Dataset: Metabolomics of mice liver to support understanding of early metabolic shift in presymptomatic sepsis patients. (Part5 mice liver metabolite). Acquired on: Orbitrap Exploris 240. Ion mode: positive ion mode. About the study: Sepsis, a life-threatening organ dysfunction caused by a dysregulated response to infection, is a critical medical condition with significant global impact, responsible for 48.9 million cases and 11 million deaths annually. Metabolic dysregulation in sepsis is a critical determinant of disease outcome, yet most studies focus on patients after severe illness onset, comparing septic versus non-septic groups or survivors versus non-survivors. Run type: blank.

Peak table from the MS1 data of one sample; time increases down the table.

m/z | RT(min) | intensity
267.268 | 9.77 | 1.4e5
291.195 | 9.77 | 8.0e4
343.296 | 9.78 | 1.9e5
99.044 | 9.78 | 9.1e4
98.079 | 9.78 | 6.3e4
476.306 | 9.79 | 1.2e5
535.902 | 9.79 | 8.1e4
548.452 | 9.79 | 6.9e4
406.120 | 9.81 | 2.5e5
267.194 | 9.81 | 1.7e5
139.075 | 9.81 | 5.9e4
227.201 | 9.82 | 2.6e5
209.190 | 9.82 | 1.6e5
244.227 | 9.82 | 1.0e5
174.962 | 9.82 | 6.6e4
237.185 | 9.82 | 6.5e4
233.175 | 9.82 | 5.4e4
109.065 | 9.83 | 7.4e4
347.125 | 9.83 | 6.4e4
339.214 | 9.84 | 9.6e4
518.813 | 9.84 | 6.7e4
299.221 | 9.85 | 1.3e5
535.400 | 9.85 | 1.2e5
240.232 | 9.85 | 1.0e5
313.177 | 9.85 | 7.0e4
233.190 | 9.85 | 6.8e4
197.117 | 9.85 | 6.6e4
782.570 | 9.85 | 5.9e4
214.217 | 9.86 | 3.8e5
383.141 | 9.86 | 2.7e5
571.429 | 9.86 | 2.3e5
193.143 | 9.86 | 8.9e4
111.080 | 9.86 | 6.5e4
97.101 | 9.87 | 7.4e4
481.817 | 9.87 | 5.9e4
301.238 | 9.88 | 1.6e5
253.143 | 9.88 | 7.3e4
119.086 | 9.88 | 6.9e4
479.371 | 9.88 | 6.5e4
513.387 | 9.89 | 1.1e5
189.112 | 9.89 | 1.1e5
579.361 | 9.89 | 8.1e4
193.122 | 9.89 | 8.0e4
148.097 | 9.89 | 6.3e4
319.284 | 9.89 | 5.8e4
513.322 | 9.90 | 8.9e4
225.185 | 9.90 | 6.4e4
380.337 | 9.90 | 6.4e4
289.237 | 9.91 | 1.9e5
311.219 | 9.91 | 1.5e5
144.066 | 9.91 | 9.7e4
315.134 | 9.91 | 9.2e4
143.070 | 9.91 | 8.3e4
253.216 | 9.93 | 2.0e5
249.206 | 9.93 | 7.2e4
355.246 | 9.93 | 7.1e4
293.209 | 9.93 | 6.8e4
67.054 | 9.93 | 6.4e4
185.154 | 9.93 | 6.1e4
172.170 | 9.93 | 6.1e4
615.454 | 9.94 | 1.1e5
565.855 | 9.94 | 8.9e4
350.947 | 9.94 | 8.8e4
659.480 | 9.94 | 8.8e4
337.272 | 9.94 | 8.6e4
491.309 | 9.94 | 8.0e4
256.300 | 9.94 | 7.9e4
556.442 | 9.94 | 6.3e4
113.096 | 9.94 | 6.2e4
285.242 | 9.95 | 3.2e5
276.290 | 9.95 | 1.6e5
243.195 | 9.95 | 1.6e5
127.112 | 9.95 | 1.4e5
356.352 | 9.95 | 1.3e5
614.448 | 9.95 | 1.2e5
333.264 | 9.95 | 7.4e4
168.102 | 9.95 | 5.7e4
329.211 | 9.96 | 1.9e5
570.421 | 9.96 | 1.5e5
115.039 | 9.96 | 1.4e5
237.221 | 9.96 | 9.3e4
215.126 | 9.96 | 8.7e4
295.225 | 9.96 | 8.0e4
438.379 | 9.96 | 7.7e4
507.793 | 9.96 | 7.4e4
347.125 | 9.96 | 6.8e4
296.899 | 9.97 | 7.3e4
472.781 | 9.97 | 5.9e4
233.175 | 9.97 | 5.8e4
70.073 | 9.97 | 5.1e4
480.157 | 9.98 | 2.6e5
297.082 | 9.98 | 2.2e5
223.064 | 9.98 | 1.7e5
526.395 | 9.98 | 1.6e5
438.342 | 9.98 | 9.7e4
624.237 | 9.98 | 7.7e4
371.101 | 9.99 | 2.2e5
445.120 | 9.99 | 2.0e5
482.369 | 9.99 | 1.2e5
782.570 | 10.00 | 6.5e4
129.055 | 10.01 | 9.5e4
261.242 | 10.01 | 8.7e4
491.374 | 10.03 | 1.1e5
200.128 | 10.03 | 1.1e5
189.112 | 10.03 | 8.6e4
163.075 | 10.03 | 7.4e4
181.987 | 10.03 | 7.2e4
367.251 | 10.04 | 1.7e5
358.241 | 10.04 | 1.6e5
89.964 | 10.04 | 7.4e4
294.240 | 10.05 | 2.9e5
400.342 | 10.05 | 1.3e5
359.243 | 10.05 | 9.1e4
197.154 | 10.05 | 8.2e4
135.117 | 10.05 | 7.7e4
548.452 | 10.05 | 7.7e4
313.310 | 10.05 | 7.7e4
230.183 | 10.05 | 7.6e4
190.988 | 10.05 | 7.4e4
353.230 | 10.06 | 3.2e5
332.251 | 10.06 | 2.0e5
309.240 | 10.06 | 1.2e5
535.335 | 10.06 | 1.0e5
139.075 | 10.06 | 7.8e4
649.303 | 10.07 | 8.5e4
398.233 | 10.07 | 8.4e4
285.298 | 10.07 | 7.2e4
244.227 | 10.07 | 6.6e4
619.527 | 10.07 | 6.5e4
549.918 | 10.08 | 1.5e5
354.270 | 10.08 | 8.9e4
834.601 | 10.08 | 7.5e4
109.065 | 10.09 | 8.2e4
221.154 | 10.09 | 5.5e4
512.416 | 10.10 | 7.4e4
267.231 | 10.10 | 6.4e4
549.416 | 10.11 | 2.4e5
348.275 | 10.11 | 1.1e5
237.185 | 10.11 | 7.5e4
415.211 | 10.11 | 7.2e4
331.889 | 10.11 | 6.2e4
177.956 | 10.11 | 6.0e4
206.988 | 10.11 | 5.8e4
467.875 | 10.12 | 9.2e4
174.962 | 10.12 | 7.7e4
507.794 | 10.12 | 7.6e4
609.881 | 10.12 | 6.9e4
73.969 | 10.12 | 6.1e4
469.329 | 10.12 | 5.8e4
804.489 | 10.14 | 1.5e5
397.271 | 10.14 | 8.1e4
296.899 | 10.14 | 7.9e4
225.185 | 10.14 | 6.6e4
360.363 | 10.15 | 1.7e5
239.200 | 10.15 | 7.6e4
565.855 | 10.15 | 7.3e4
114.066 | 10.15 | 6.7e4
653.407 | 10.15 | 6.1e4
250.214 | 10.16 | 1.5e5
127.075 | 10.16 | 6.7e4
150.112 | 10.16 | 6.6e4
89.071 | 10.17 | 9.1e4
528.767 | 10.17 | 7.1e4
380.337 | 10.17 | 6.7e4
153.127 | 10.17 | 6.6e4
141.001 | 10.17 | 5.3e4
88.022 | 10.18 | 7.9e4
152.969 | 10.18 | 6.8e4
268.227 | 10.18 | 6.3e4
87.077 | 10.19 | 2.4e5
253.180 | 10.19 | 8.3e4
70.073 | 10.19 | 7.7e4
556.442 | 10.19 | 6.6e4
321.240 | 10.20 | 1.2e5
244.191 | 10.20 | 9.2e4
148.097 | 10.20 | 6.9e4
123.055 | 10.20 | 6.5e4
521.773 | 10.20 | 5.6e4
438.379 | 10.21 | 8.3e4
434.852 | 10.21 | 7.4e4
172.170 | 10.21 | 7.2e4
289.274 | 10.21 | 6.2e4
287.269 | 10.21 | 6.1e4
422.311 | 10.21 | 5.8e4
175.036 | 10.21 | 5.7e4
315.253 | 10.21 | 5.6e4
387.322 | 10.22 | 9.7e4
586.452 | 10.22 | 7.4e4
564.359 | 10.22 | 7.2e4
535.335 | 10.22 | 6.8e4
542.426 | 10.23 | 7.9e4
343.296 | 10.23 | 7.3e4
144.983 | 10.23 | 7.3e4
318.264 | 10.23 | 6.7e4
498.400 | 10.24 | 1.1e5
303.289 | 10.26 | 1.6e5
513.322 | 10.26 | 9.4e4
283.225 | 10.26 | 9.1e4
139.075 | 10.26 | 7.2e4
337.932 | 10.26 | 6.7e4
548.452 | 10.26 | 6.4e4
320.316 | 10.27 | 1.6e5
206.089 | 10.27 | 1.1e5
319.284 | 10.27 | 7.7e4
215.126 | 10.27 | 6.6e4
385.154 | 10.28 | 4.0e5
527.403 | 10.28 | 1.8e5
311.295 | 10.28 | 1.4e5
394.214 | 10.28 | 1.2e5
213.185 | 10.28 | 8.6e4
193.143 | 10.28 | 8.4e4
246.862 | 10.28 | 8.3e4
285.298 | 10.28 | 7.5e4
315.134 | 10.28 | 7.4e4
503.799 | 10.28 | 7.2e4
143.070 | 10.28 | 7.0e4
233.175 | 10.28 | 5.8e4
305.269 | 10.29 | 1.6e5
265.253 | 10.29 | 1.2e5
481.817 | 10.29 | 8.4e4
322.295 | 10.29 | 8.0e4
113.096 | 10.29 | 7.6e4
517.778 | 10.29 | 6.4e4
103.050 | 10.29 | 6.0e4
760.463 | 10.30 | 1.4e5
135.080 | 10.30 | 1.0e5
352.246 | 10.30 | 1.0e5
111.080 | 10.30 | 9.5e4
281.210 | 10.30 | 9.0e4
325.235 | 10.30 | 8.9e4
631.393 | 10.30 | 7.9e4
469.329 | 10.30 | 7.7e4
207.174 | 10.30 | 6.7e4
123.055 | 10.30 | 5.7e4
187.133 | 10.31 | 8.8e4
257.248 | 10.31 | 7.9e4
716.437 | 10.31 | 7.4e4
155.047 | 10.32 | 5.5e4
174.962 | 10.34 | 7.2e4
97.101 | 10.34 | 6.6e4
246.178 | 10.34 | 6.6e4
489.315 | 10.34 | 6.4e4
609.380 | 10.36 | 1.1e5
587.868 | 10.36 | 8.6e4
199.133 | 10.36 | 7.1e4
380.337 | 10.36 | 7.0e4
114.066 | 10.36 | 6.9e4
184.133 | 10.36 | 6.3e4
309.241 | 10.37 | 9.1e4
98.079 | 10.37 | 8.0e4
347.125 | 10.37 | 7.8e4
244.227 | 10.38 | 7.8e4
318.264 | 10.38 | 7.7e4
237.185 | 10.38 | 6.3e4
565.855 | 10.39 | 8.4e4
649.303 | 10.39 | 7.8e4
631.894 | 10.39 | 6.0e4
549.507 | 10.40 | 8.0e4
278.247 | 10.40 | 7.8e4
495.224 | 10.40 | 7.7e4
193.122 | 10.40 | 7.3e4
440.869 | 10.40 | 5.6e4
701.409 | 10.41 | 1.1e5
297.279 | 10.41 | 8.5e4
185.154 | 10.41 | 8.4e4
321.240 | 10.41 | 8.4e4
237.221 | 10.41 | 7.9e4
89.964 | 10.41 | 6.7e4
119.086 | 10.41 | 6.2e4
463.342 | 10.42 | 9.8e4
557.348 | 10.42 | 9.0e4
470.812 | 10.42 | 7.3e4
172.170 | 10.42 | 6.6e4
448.350 | 10.42 | 6.6e4
121.101 | 10.43 | 8.6e4
469.296 | 10.43 | 7.7e4
397.271 | 10.43 | 6.8e4
284.267 | 10.44 | 8.5e4
113.096 | 10.44 | 7.6e4
517.778 | 10.44 | 7.0e4
491.309 | 10.44 | 6.8e4
394.352 | 10.44 | 5.8e4
444.299 | 10.45 | 3.3e5
449.254 | 10.45 | 2.9e5
487.211 | 10.45 | 1.8e5
347.316 | 10.45 | 1.6e5
190.077 | 10.45 | 1.1e5
571.430 | 10.45 | 7.9e4
154.123 | 10.45 | 5.9e4
371.101 | 10.47 | 2.0e5
313.310 | 10.47 | 6.4e4
141.001 | 10.47 | 5.4e4
193.970 | 10.48 | 8.4e4
97.101 | 10.48 | 6.1e4
267.231 | 10.48 | 6.0e4
337.932 | 10.48 | 5.7e4
776.572 | 10.49 | 1.4e5
70.065 | 10.49 | 8.1e4
103.075 | 10.49 | 6.7e4
511.327 | 10.49 | 5.9e4
505.891 | 10.50 | 9.5e4
399.347 | 10.50 | 7.0e4
732.547 | 10.51 | 1.9e5
125.032 | 10.51 | 6.8e4
249.206 | 10.51 | 6.7e4
230.183 | 10.52 | 7.0e4
479.371 | 10.52 | 5.9e4
314.268 | 10.53 | 1.6e5
834.600 | 10.53 | 1.1e5
129.055 | 10.53 | 8.4e4
688.521 | 10.54 | 2.8e5
163.075 | 10.54 | 7.7e4
291.195 | 10.54 | 6.7e4
684.296 | 10.54 | 6.5e4
518.812 | 10.54 | 6.2e4
197.154 | 10.55 | 9.3e4
564.359 | 10.55 | 7.9e4
318.264 | 10.55 | 6.8e4
700.262 | 10.55 | 6.6e4
285.206 | 10.55 | 6.0e4
644.494 | 10.56 | 4.1e5
505.390 | 10.56 | 1.3e5
246.178 | 10.56 | 7.9e4
350.326 | 10.56 | 7.5e4
624.236 | 10.56 | 7.4e4
319.284 | 10.56 | 6.8e4
197.117 | 10.56 | 6.6e4
415.211 | 10.57 | 7.1e4
493.281 | 10.59 | 3.0e5
515.262 | 10.59 | 2.9e5
279.232 | 10.59 | 1.4e5
531.236 | 10.59 | 1.2e5
391.342 | 10.59 | 1.1e5
535.335 | 10.59 | 1.0e5
463.343 | 10.59 | 7.5e4
472.780 | 10.59 | 7.4e4
127.075 | 10.59 | 7.2e4
321.206 | 10.59 | 7.1e4
284.267 | 10.59 | 6.3e4
362.212 | 10.60 | 1.6e5
250.086 | 10.61 | 2.9e5
384.193 | 10.61 | 1.3e5
254.248 | 10.61 | 8.2e4
119.086 | 10.61 | 7.3e4
237.221 | 10.61 | 7.1e4
135.080 | 10.62 | 1.3e5
441.330 | 10.62 | 1.0e5
477.301 | 10.62 | 8.8e4
328.321 | 10.62 | 6.9e4
88.022 | 10.62 | 6.8e4
113.096 | 10.62 | 6.6e4
173.117 | 10.63 | 2.4e5
352.246 | 10.63 | 1.3e5
361.306 | 10.63 | 1.3e5
97.101 | 10.63 | 9.0e4
136.990 | 10.63 | 7.9e4
771.979 | 10.63 | 7.3e4
285.279 | 10.63 | 6.7e4
131.070 | 10.63 | 6.7e4
188.128 | 10.64 | 2.5e5
327.078 | 10.64 | 9.8e4
187.133 | 10.64 | 9.1e4
521.829 | 10.64 | 8.6e4
111.080 | 10.64 | 7.4e4
210.110 | 10.64 | 6.7e4
507.793 | 10.64 | 6.5e4
503.799 | 10.64 | 6.5e4
325.235 | 10.65 | 4.0e5
303.253 | 10.65 | 2.0e5
189.112 | 10.65 | 1.2e5
787.604 | 10.65 | 8.1e4
495.224 | 10.65 | 6.5e4
361.222 | 10.65 | 6.3e4
771.478 | 10.66 | 1.2e5
142.123 | 10.66 | 8.1e4
121.954 | 10.66 | 7.0e4
415.211 | 10.66 | 6.4e4
154.123 | 10.66 | 6.3e4
749.464 | 10.67 | 1.6e5
363.310 | 10.67 | 8.0e4
513.322 | 10.67 | 7.9e4
135.102 | 10.67 | 7.6e4
394.352 | 10.67 | 6.0e4
716.437 | 10.67 | 5.9e4
483.377 | 10.69 | 1.1e5
277.180 | 10.69 | 7.7e4
300.290 | 10.69 | 5.9e4
727.451 | 10.70 | 2.1e5
733.551 | 10.70 | 9.4e4
67.054 | 10.70 | 8.1e4
457.350 | 10.71 | 1.3e5
559.289 | 10.71 | 1.0e5
143.070 | 10.71 | 6.7e4
261.221 | 10.72 | 1.6e5
369.428 | 10.72 | 9.7e4
491.309 | 10.72 | 8.3e4
193.122 | 10.72 | 8.1e4
532.711 | 10.72 | 5.9e4
705.437 | 10.73 | 2.8e5
688.521 | 10.73 | 2.8e5
